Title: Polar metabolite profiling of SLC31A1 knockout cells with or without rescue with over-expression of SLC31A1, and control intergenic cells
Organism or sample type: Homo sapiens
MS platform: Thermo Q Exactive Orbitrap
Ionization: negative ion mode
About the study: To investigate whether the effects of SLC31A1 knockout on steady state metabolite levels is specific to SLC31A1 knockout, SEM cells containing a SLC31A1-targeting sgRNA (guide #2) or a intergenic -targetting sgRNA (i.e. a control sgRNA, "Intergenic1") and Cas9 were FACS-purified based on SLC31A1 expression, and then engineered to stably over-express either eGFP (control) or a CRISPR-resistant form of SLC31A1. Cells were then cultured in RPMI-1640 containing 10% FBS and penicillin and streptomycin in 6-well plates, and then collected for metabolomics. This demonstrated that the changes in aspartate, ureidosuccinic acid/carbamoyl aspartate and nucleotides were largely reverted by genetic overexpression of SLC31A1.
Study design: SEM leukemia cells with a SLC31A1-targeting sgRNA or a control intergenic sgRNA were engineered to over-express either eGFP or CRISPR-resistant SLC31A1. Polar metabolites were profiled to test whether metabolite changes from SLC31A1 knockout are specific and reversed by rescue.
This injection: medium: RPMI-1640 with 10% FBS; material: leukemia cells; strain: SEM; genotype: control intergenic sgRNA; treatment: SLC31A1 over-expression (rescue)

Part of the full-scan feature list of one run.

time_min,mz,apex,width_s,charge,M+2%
2.92,82.041,2.3e6,10,-,-
2.92,202.073,2.2e6,6,-,-
2.92,110.036,2.2e6,8,-,-
2.92,160.052,2.2e6,6,-,-
2.92,138.031,2.2e6,6,-,-
2.92,191.057,2.1e6,6,-,-
2.92,178.062,2.0e6,6,-,-
2.92,146.036,2.0e6,6,-,-
2.92,95.025,1.9e6,10,-,-
2.92,214.073,1.9e6,6,-,-
2.92,205.073,1.9e6,6,-,-
2.92,105.046,1.9e6,19,-,-
2.92,198.078,1.9e6,8,-,-
2.92,120.020,1.9e6,8,-,-
2.92,135.020,1.9e6,6,-,-
2.92,173.047,1.8e6,8,-,-
2.92,98.025,1.8e6,10,-,-
2.92,113.036,1.8e6,6,-,-
2.92,203.057,1.8e6,6,-,-
2.92,176.046,1.8e6,6,-,-
2.92,172.063,1.8e6,10,-,-
2.92,216.089,1.8e6,6,-,-
2.92,153.030,1.8e6,6,-,-
2.92,184.062,1.7e6,10,-,-
2.92,135.068,1.7e6,6,-,-
2.92,97.041,1.7e6,8,-,-
2.92,193.073,1.7e6,6,-,-
2.92,133.041,1.7e6,6,-,-
2.92,190.073,1.7e6,8,-,-
2.92,177.042,1.6e6,6,-,-
2.92,140.046,1.6e6,6,-,-
2.92,126.011,1.6e6,11,-,-
2.92,201.077,1.6e6,10,-,-
2.92,144.057,1.6e6,6,-,-
2.92,160.063,1.5e6,8,-,-
2.92,151.051,1.5e6,6,-,-
2.92,139.051,1.5e6,6,-,-
2.92,188.057,1.5e6,6,-,-
2.92,218.068,1.5e6,6,-,-
2.92,108.057,1.5e6,8,-,-
2.92,100.004,1.5e6,6,-,-
2.92,217.073,1.5e6,6,-,-
2.92,138.067,1.5e6,14,-,-
2.92,180.041,1.5e6,6,-,-
2.92,173.083,1.5e6,8,-,-
2.92,96.009,1.4e6,8,-,-
2.92,149.035,1.4e6,6,-,-
2.92,162.031,1.4e6,6,-,-
2.92,141.030,1.4e6,6,-,-
2.92,194.057,1.4e6,6,-,-
2.92,228.089,1.4e6,3,-,-
2.92,117.020,1.4e6,6,-,-
2.92,116.025,1.4e6,8,-,-
2.92,114.020,1.4e6,6,-,-
2.92,232.084,1.4e6,3,-,-
2.92,146.072,1.3e6,6,-,-
2.92,155.046,1.3e6,6,-,-
2.92,147.031,1.3e6,6,-,-
2.92,168.041,1.3e6,6,-,-
2.92,126.031,1.3e6,6,-,-
2.92,139.015,1.3e6,6,-,-
2.92,154.062,1.3e6,6,-,-
2.92,376.036,1.3e6,6,-,-
2.92,174.067,1.3e6,6,-,-
2.92,190.062,1.3e6,6,-,-
2.92,158.047,1.2e6,8,-,-
2.92,126.020,1.2e6,6,-,-
2.92,151.062,1.2e6,6,-,-
2.92,135.031,1.2e6,6,-,-
2.92,182.057,1.2e6,5,-,-
2.92,165.041,1.2e6,6,-,-
2.92,138.002,1.2e6,11,-,-
2.92,383.057,1.2e6,3,-,-
2.92,199.062,1.2e6,6,-,-
2.92,189.042,1.2e6,6,-,-
2.92,94.005,1.2e6,6,-,-
2.92,221.068,1.2e6,4,-,-
2.92,244.084,1.2e6,3,-,-
2.92,112.004,1.2e6,10,-,-
2.92,135.056,1.1e6,42,-,-
2.92,159.031,1.1e6,6,-,-
2.92,158.036,1.1e6,6,-,-
2.92,230.068,1.1e6,3,-,-
2.92,192.078,1.1e6,6,-,-
2.92,233.068,1.1e6,3,-,-
2.92,149.083,1.1e6,8,-,-
2.92,167.046,1.1e6,6,-,-
2.92,241.084,1.1e6,3,-,-
2.92,206.068,1.1e6,6,-,-
2.92,209.068,1.1e6,6,-,-
2.92,200.094,1.1e6,14,-,-
2.92,127.051,1.0e6,8,-,-
2.92,192.041,1.0e6,6,-,-
2.92,226.073,1.0e6,3,-,-
2.92,210.078,1.0e6,6,-,-
2.92,225.089,1.0e6,3,-,-
2.92,127.015,1.0e6,6,-,-
2.92,137.047,1.0e6,6,-,-
2.92,248.079,1.0e6,5,-,-
2.92,207.052,1.0e6,6,-,-
